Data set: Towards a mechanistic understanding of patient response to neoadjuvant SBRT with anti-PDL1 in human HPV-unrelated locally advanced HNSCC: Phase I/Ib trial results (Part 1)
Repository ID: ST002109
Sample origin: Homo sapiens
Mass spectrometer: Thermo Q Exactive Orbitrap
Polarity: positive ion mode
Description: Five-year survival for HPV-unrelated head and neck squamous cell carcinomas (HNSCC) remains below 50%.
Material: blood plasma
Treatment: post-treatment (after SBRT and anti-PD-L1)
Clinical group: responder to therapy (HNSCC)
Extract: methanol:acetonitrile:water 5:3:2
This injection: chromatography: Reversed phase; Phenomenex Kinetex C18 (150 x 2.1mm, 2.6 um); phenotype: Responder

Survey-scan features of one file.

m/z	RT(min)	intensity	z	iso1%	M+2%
85.085	1.39	2.1e4	-	-	-
180.102	1.40	3.2e4	-	-	-
253.216	1.40	2.9e4	-	-	-
197.117	1.40	2.6e4	-	-	-
245.034	1.40	3.7e4	-	-	-
129.074	1.40	2.0e4	-	-	-
378.907	1.41	3.2e4	-	-	-
154.967	1.41	2.7e4	-	-	-
113.096	1.41	2.7e4	-	-	-
256.235	1.41	2.1e4	-	-	-
88.084	1.42	1.6e5	-	-	-
101.035	1.42	3.0e4	-	-	-
94.066	1.42	2.5e4	-	-	-
117.960	1.42	2.2e4	-	-	-
118.033	1.43	2.8e4	-	-	-
658.740	1.43	6.0e4	-	-	-
237.221	1.43	3.0e4	-	-	-
109.023	1.43	2.5e4	-	-	-
718.858	1.44	3.7e4	-	-	-
594.156	1.44	2.9e4	-	-	-
190.993	1.44	2.5e4	-	-	-
185.081	1.44	2.4e4	-	-	-
80.025	1.46	2.4e4	-	-	-
75.101	1.46	2.4e4	-	-	-
127.058	1.46	2.3e4	-	-	-
125.023	1.46	2.0e4	-	-	-
146.117	1.46	1.2e5	-	-	-
124.059	1.46	3.6e4	-	-	-
71.050	1.46	2.8e4	-	-	-
125.043	1.46	2.4e4	-	-	-
279.159	1.47	2.7e5	-	-	-
283.263	1.47	1.1e5	-	-	-
103.039	1.47	1.1e5	-	-	-
127.075	1.47	6.5e4	-	-	-
114.972	1.47	5.1e4	-	-	-
622.995	1.47	4.4e4	-	-	-
126.091	1.47	3.5e4	-	-	-
172.206	1.47	3.5e4	-	-	-
159.065	1.47	3.1e4	-	-	-
199.133	1.47	3.1e4	-	-	-
167.977	1.47	2.8e4	-	-	-
182.058	1.47	2.7e4	-	-	-
174.034	1.47	2.2e4	-	-	-
628.194	1.48	3.3e5	-	-	-
167.055	1.48	2.0e5	-	-	-
186.131	1.48	4.8e4	-	-	-
184.097	1.48	2.4e4	-	-	-
159.101	1.48	2.3e4	-	-	-
143.081	1.48	2.3e4	-	-	-
654.731	1.48	3.7e4	-	-	-
818.866	1.48	2.8e4	-	-	-
132.004	1.48	2.6e4	-	-	-
130.077	1.48	2.6e4	-	-	-
632.191	1.48	2.5e4	-	-	-
201.112	1.48	2.1e4	-	-	-
168.102	1.49	2.7e4	-	-	-
332.119	1.50	5.3e4	-	-	-
111.541	1.50	4.4e4	-	-	-
292.912	1.50	2.7e4	-	-	-
698.728	1.50	1.3e5	-	-	-
135.080	1.50	7.1e4	-	-	-
506.910	1.50	4.0e4	-	-	-
211.169	1.50	3.1e4	-	-	-
197.117	1.50	2.7e4	-	-	-
113.096	1.50	2.3e4	-	-	-
179.106	1.50	2.1e4	-	-	-
163.075	1.50	2.0e4	-	-	-
271.226	1.51	7.7e4	-	-	-
712.752	1.51	5.2e4	-	-	-
200.201	1.51	3.1e4	-	-	-
166.050	1.51	3.0e4	-	-	-
121.101	1.51	2.9e4	-	-	-
227.164	1.51	2.9e4	-	-	-
109.029	1.51	2.6e4	-	-	-
140.070	1.52	7.0e4	-	-	-
185.153	1.52	3.8e4	-	-	-
194.081	1.52	3.0e4	-	-	-
174.128	1.52	2.8e4	-	-	-
305.178	1.52	2.6e4	-	-	-
137.071	1.52	2.3e4	-	-	-
168.055	1.53	3.6e4	-	-	-
213.148	1.53	3.0e4	-	-	-
447.099	1.53	2.7e4	-	-	-
267.268	1.53	2.4e4	-	-	-
83.038	1.53	2.1e4	-	-	-
127.075	1.53	6.2e4	-	-	-
674.757	1.53	5.6e4	-	-	-
510.861	1.53	3.1e4	-	-	-
115.095	1.53	2.8e4	-	-	-
115.087	1.53	2.8e4	-	-	-
125.043	1.53	2.2e4	-	-	-
255.231	1.54	1.1e5	-	-	-
482.153	1.54	4.3e4	-	-	-
326.865	1.54	4.1e4	-	-	-
235.071	1.54	3.2e4	-	-	-
201.148	1.54	3.0e4	-	-	-
73.029	1.54	2.5e4	-	-	-
85.085	1.54	2.4e4	-	-	-
169.046	1.54	2.3e4	-	-	-
94.547	1.54	1.9e4	-	-	-
315.092	1.55	6.9e4	-	-	-
299.258	1.55	4.2e4	-	-	-
141.054	1.55	4.0e4	-	-	-
179.091	1.55	3.7e4	-	-	-
174.112	1.55	2.5e4	-	-	-
762.179	1.55	2.3e4	-	-	-
235.169	1.55	2.2e4	-	-	-
190.107	1.55	2.1e4	-	-	-
331.284	1.55	2.5e4	-	-	-
111.969	1.55	2.2e4	-	-	-
388.404	1.56	3.7e4	-	-	-
110.072	1.56	3.0e4	-	-	-
613.164	1.56	2.8e4	-	-	-
594.156	1.56	2.7e4	-	-	-
177.087	1.56	2.5e4	-	-	-
676.751	1.56	2.4e4	-	-	-
227.982	1.56	2.4e4	-	-	-
174.076	1.56	2.3e4	-	-	-
110.009	1.56	2.0e4	-	-	-
228.232	1.56	3.9e4	-	-	-
209.153	1.56	3.5e4	-	-	-
171.076	1.56	2.8e4	-	-	-
225.185	1.56	2.8e4	-	-	-
640.780	1.57	4.8e4	-	-	-
623.011	1.57	4.5e4	-	-	-
150.077	1.58	2.5e4	-	-	-
127.058	1.58	2.0e4	-	-	-
75.045	1.59	3.1e4	-	-	-
190.993	1.59	2.9e4	-	-	-
217.105	1.59	3.6e4	-	-	-
703.824	1.59	3.3e4	-	-	-
256.235	1.59	2.4e4	-	-	-
188.128	1.59	2.3e4	-	-	-
200.092	1.59	2.1e4	-	-	-
505.906	1.60	2.9e5	-	-	-
730.743	1.60	4.1e4	-	-	-
510.862	1.60	2.3e4	-	-	-
762.179	1.60	2.2e4	-	-	-
533.938	1.60	3.4e4	-	-	-
215.164	1.60	3.2e4	-	-	-
141.051	1.60	2.7e4	-	-	-
182.058	1.61	2.4e4	-	-	-
556.172	1.62	1.4e5	-	-	-
186.956	1.62	1.1e5	-	-	-
714.702	1.62	7.9e4	-	-	-
703.211	1.62	7.0e4	-	-	-
148.977	1.62	6.6e4	-	-	-
241.216	1.62	5.6e4	-	-	-
682.750	1.62	5.5e4	-	-	-
198.992	1.62	3.8e4	-	-	-
963.883	1.62	3.6e4	-	-	-
167.081	1.62	2.9e4	-	-	-
269.247	1.62	2.9e4	-	-	-
284.266	1.62	2.8e4	-	-	-
158.118	1.62	2.4e4	-	-	-
674.712	1.62	2.2e4	-	-	-
356.383	1.62	1.8e5	-	-	-
143.039	1.62	1.5e5	-	-	-
157.083	1.62	6.7e4	-	-	-
138.066	1.62	2.9e4	-	-	-
359.028	1.62	2.8e4	-	-	-
111.092	1.62	2.8e4	-	-	-
169.035	1.62	2.7e4	-	-	-
131.070	1.62	2.7e4	-	-	-
227.022	1.62	2.6e4	-	-	-
185.081	1.62	2.3e4	-	-	-
165.091	1.62	2.3e4	-	-	-
541.864	1.62	2.1e4	-	-	-
139.982	1.63	1.4e5	-	-	-
299.061	1.63	1.1e5	-	-	-
147.056	1.63	9.4e4	-	-	-
171.993	1.63	8.7e4	-	-	-
130.966	1.63	4.9e4	-	-	-
169.047	1.63	2.4e4	-	-	-
109.023	1.63	2.4e4	-	-	-
158.961	1.63	3.0e5	-	-	-
348.395	1.63	5.5e4	-	-	-
538.146	1.63	4.0e4	-	-	-
357.066	1.63	3.5e4	-	-	-
221.117	1.63	3.5e4	-	-	-
153.998	1.63	3.3e4	-	-	-
121.040	1.63	3.2e4	-	-	-
253.216	1.63	3.0e4	-	-	-
167.977	1.63	2.6e4	-	-	-
119.086	1.63	2.6e4	-	-	-
113.096	1.63	2.6e4	-	-	-
188.092	1.63	2.3e4	-	-	-
176.972	1.64	9.2e4	-	-	-
241.179	1.64	3.0e4	-	-	-
291.951	1.64	2.8e4	-	-	-
128.951	1.64	8.3e4	-	-	-
481.157	1.64	6.8e4	-	-	-
299.079	1.64	5.7e4	-	-	-
669.702	1.64	4.9e4	-	-	-
702.750	1.64	4.2e4	-	-	-
227.983	1.64	3.9e4	-	-	-
739.755	1.64	3.8e4	-	-	-
406.138	1.64	3.5e4	-	-	-
125.043	1.64	2.9e4	-	-	-
153.055	1.64	2.6e4	-	-	-
73.029	1.64	2.6e4	-	-	-
75.101	1.64	2.3e4	-	-	-
699.863	1.65	7.2e4	-	-	-
135.117	1.65	3.3e4	-	-	-
731.703	1.66	8.2e4	-	-	-
281.247	1.66	3.5e4	-	-	-
187.133	1.66	3.4e4	-	-	-
172.206	1.66	2.5e4	-	-	-
80.025	1.66	2.3e4	-	-	-
137.071	1.66	2.2e4	-	-	-
194.117	1.66	9.7e4	-	-	-
363.387	1.66	2.3e4	-	-	-
364.369	1.67	5.5e4	-	-	-
85.040	1.67	3.2e4	-	-	-
331.284	1.67	2.8e4	-	-	-
232.154	1.67	3.3e4	-	-	-
375.878	1.68	1.5e5	2	35	-
667.175	1.68	4.0e4	-	-	-
241.074	1.68	3.5e4	-	-	-
124.059	1.68	2.7e4	-	-	-
633.752	1.68	2.1e5	-	-	-
359.903	1.68	1.4e5	-	-	-
347.378	1.68	7.3e4	-	-	-
446.120	1.68	7.2e4	-	-	-
759.696	1.68	5.2e4	-	-	-
140.034	1.68	4.8e4	-	-	-
152.128	1.68	4.7e4	-	-	-
197.153	1.68	4.3e4	-	-	-
266.138	1.68	3.3e4	-	-	-
731.855	1.68	2.9e4	-	-	-
642.235	1.68	2.9e4	-	-	-
128.062	1.68	2.7e4	-	-	-
521.117	1.68	2.5e4	-	-	-
539.867	1.69	1.7e5	-	-	-
117.091	1.69	9.7e4	-	-	-
657.816	1.69	7.2e4	-	-	-
447.117	1.69	5.1e4	-	-	-
632.227	1.69	4.9e4	-	-	-
376.897	1.69	3.4e4	-	-	-
201.075	1.69	2.8e4	-	-	-
150.077	1.69	2.6e4	-	-	-
368.393	1.69	8.2e4	-	-	-
243.099	1.70	1.5e5	-	-	-
522.840	1.70	9.5e4	-	-	-
687.865	1.70	9.0e4	-	-	-
403.853	1.70	8.5e4	-	-	-
269.107	1.70	3.3e4	-	-	-
646.801	1.71	2.3e5	-	-	-
623.012	1.71	1.7e5	-	-	-
606.336	1.71	1.2e5	-	-	-
596.766	1.71	1.1e5	-	-	-
623.391	1.71	9.4e4	-	-	-
317.951	1.71	9.1e4	-	-	-
444.857	1.71	6.9e4	-	-	-
155.800	1.71	6.8e4	-	-	-
948.616	1.71	5.7e4	-	-	-
689.806	1.71	5.1e4	-	-	-
594.155	1.71	3.1e4	-	-	-
117.074	1.71	3.0e4	-	-	-
441.866	1.71	3.0e4	-	-	-
674.833	1.71	3.5e5	1	25	-
674.808	1.71	3.0e5	-	-	-
401.994	1.71	1.6e5	-	-	-
640.772	1.71	1.1e5	-	-	-
940.632	1.71	1.0e5	-	-	-
192.054	1.71	8.1e4	-	-	-
554.755	1.71	6.6e4	-	-	-
342.958	1.71	6.1e4	-	-	-
569.778	1.71	5.5e4	-	-	-
571.757	1.71	5.5e4	-	-	-
69.560	1.71	5.2e4	-	-	-
155.797	1.71	4.4e4	-	-	-
445.861	1.71	4.1e4	-	-	-
225.185	1.71	3.3e4	-	-	-
798.334	1.72	2.5e5	-	-	-
445.119	1.72	1.8e5	-	-	-
324.084	1.72	1.8e5	-	-	-
185.128	1.72	1.6e5	-	-	-
641.737	1.72	1.1e5	-	-	-
133.086	1.72	9.2e4	-	-	-
625.761	1.72	7.5e4	-	-	-
677.782	1.72	5.2e4	-	-	-
612.163	1.72	4.3e4	-	-	-
127.112	1.72	4.3e4	-	-	-
137.096	1.72	3.0e5	-	-	-
159.092	1.72	2.7e5	-	-	-
144.081	1.72	2.4e5	-	-	-
147.065	1.72	2.4e5	-	-	-
491.451	1.72	2.3e5	-	-	-
132.081	1.72	2.1e5	-	-	-
119.086	1.72	1.9e5	-	-	-
253.128	1.72	1.7e5	-	-	-
307.111	1.72	1.6e5	-	-	-
237.087	1.72	1.5e5	-	-	-
115.076	1.72	1.4e5	-	-	-
95.086	1.72	1.3e5	-	-	-
256.175	1.72	1.3e5	-	-	-
109.101	1.72	1.2e5	-	-	-
794.840	1.72	1.1e5	-	-	-
270.154	1.72	1.0e5	-	-	-
143.072	1.72	9.1e4	-	-	-
170.117	1.72	8.4e4	-	-	-
399.893	1.72	8.1e4	-	-	-
209.092	1.72	7.9e4	-	-	-
83.050	1.72	7.4e4	-	-	-
261.144	1.73	1.9e5	-	-	-
155.106	1.73	1.8e5	-	-	-
67.055	1.73	3.4e4	-	-	-
178.134	1.73	3.0e5	-	-	-
223.117	1.73	1.9e5	-	-	-
168.065	1.73	1.0e5	-	-	-
139.982	1.73	9.5e4	-	-	-
81.071	1.73	7.4e4	-	-	-
327.201	1.74	3.7e5	-	-	-
389.111	1.74	3.7e5	-	-	-
195.123	1.74	3.7e5	-	-	-
505.906	1.74	3.1e5	-	-	-
165.066	1.74	3.0e5	-	-	-
137.071	1.74	2.6e5	-	-	-
147.026	1.74	2.6e5	-	-	-
837.988	1.74	2.5e5	-	-	-
289.100	1.74	2.5e5	-	-	-
314.180	1.74	2.4e5	-	-	-
353.806	1.74	2.3e5	-	-	-
125.986	1.74	2.2e5	-	-	-
346.484	1.74	2.1e5	-	-	-
143.039	1.74	1.9e5	-	-	-
158.961	1.74	1.8e5	-	-	-
130.065	1.74	1.8e5	-	-	-
304.174	1.74	1.8e5	-	-	-
353.219	1.74	1.8e5	-	-	-
322.121	1.74	1.8e5	-	-	-
158.117	1.74	1.7e5	-	-	-
179.127	1.74	1.7e5	-	-	-
480.157	1.74	1.7e5	-	-	-
117.058	1.74	1.6e5	-	-	-
305.157	1.74	1.5e5	-	-	-
151.075	1.74	1.4e5	-	-	-
259.078	1.74	1.3e5	-	-	-
97.992	1.74	1.2e5	-	-	-
94.546	1.74	1.2e5	-	-	-
91.055	1.74	1.2e5	-	-	-
245.099	1.74	1.2e5	-	-	-
122.060	1.74	1.1e5	-	-	-
137.987	1.74	1.1e5	-	-	-
99.081	1.74	1.1e5	-	-	-
391.109	1.74	1.0e5	-	-	-
298.223	1.74	1.0e5	-	-	-
124.087	1.74	9.4e4	-	-	-
140.070	1.74	9.3e4	-	-	-
199.180	1.74	8.9e4	-	-	-
142.050	1.74	8.1e4	-	-	-
280.162	1.74	7.8e4	-	-	-
287.149	1.74	7.6e4	-	-	-
83.041	1.74	6.2e4	-	-	-
168.077	1.74	5.8e4	-	-	-
199.988	1.74	3.0e5	-	-	-
529.399	1.74	2.7e5	-	-	-
358.207	1.74	2.2e5	-	-	-
270.191	1.74	1.8e5	-	-	-
151.035	1.74	1.6e5	-	-	-
145.035	1.74	1.4e5	-	-	-
135.101	1.74	1.3e5	-	-	-
130.008	1.74	1.2e5	-	-	-
242.982	1.74	9.6e4	-	-	-
199.096	1.74	9.6e4	-	-	-
82.066	1.74	9.3e4	-	-	-
73.533	1.74	9.1e4	-	-	-
171.034	1.74	8.6e4	-	-	-
169.977	1.74	8.3e4	-	-	-
141.959	1.74	7.4e4	-	-	-
158.096	1.74	6.9e4	-	-	-
143.107	1.74	6.6e4	-	-	-
167.998	1.74	6.4e4	-	-	-
356.069	1.74	6.3e4	-	-	-
158.154	1.74	5.2e4	-	-	-
246.170	1.75	3.5e5	-	-	-
81.521	1.75	2.6e5	-	-	-
267.143	1.75	1.4e5	-	-	-
371.227	1.75	1.1e5	-	-	-
109.023	1.75	8.3e4	-	-	-
537.149	1.75	7.5e4	-	-	-
293.097	1.75	7.3e4	-	-	-
125.096	1.75	7.1e4	-	-	-
131.053	1.75	5.9e4	-	-	-
158.986	1.75	4.7e4	-	-	-
226.080	1.75	3.6e5	-	-	-
479.159	1.75	2.7e5	-	-	-
227.175	1.75	2.5e5	-	-	-
314.217	1.75	2.4e5	-	-	-
503.890	1.75	2.0e5	-	-	-
364.132	1.75	1.7e5	-	-	-
98.512	1.75	1.7e5	-	-	-
102.536	1.75	1.6e5	-	-	-
89.507	1.75	1.4e5	-	-	-
234.043	1.75	1.3e5	-	-	-
252.053	1.75	1.3e5	-	-	-
645.818	1.75	1.3e5	-	-	-
297.190	1.75	1.3e5	-	-	-
156.991	1.75	1.2e5	-	-	-
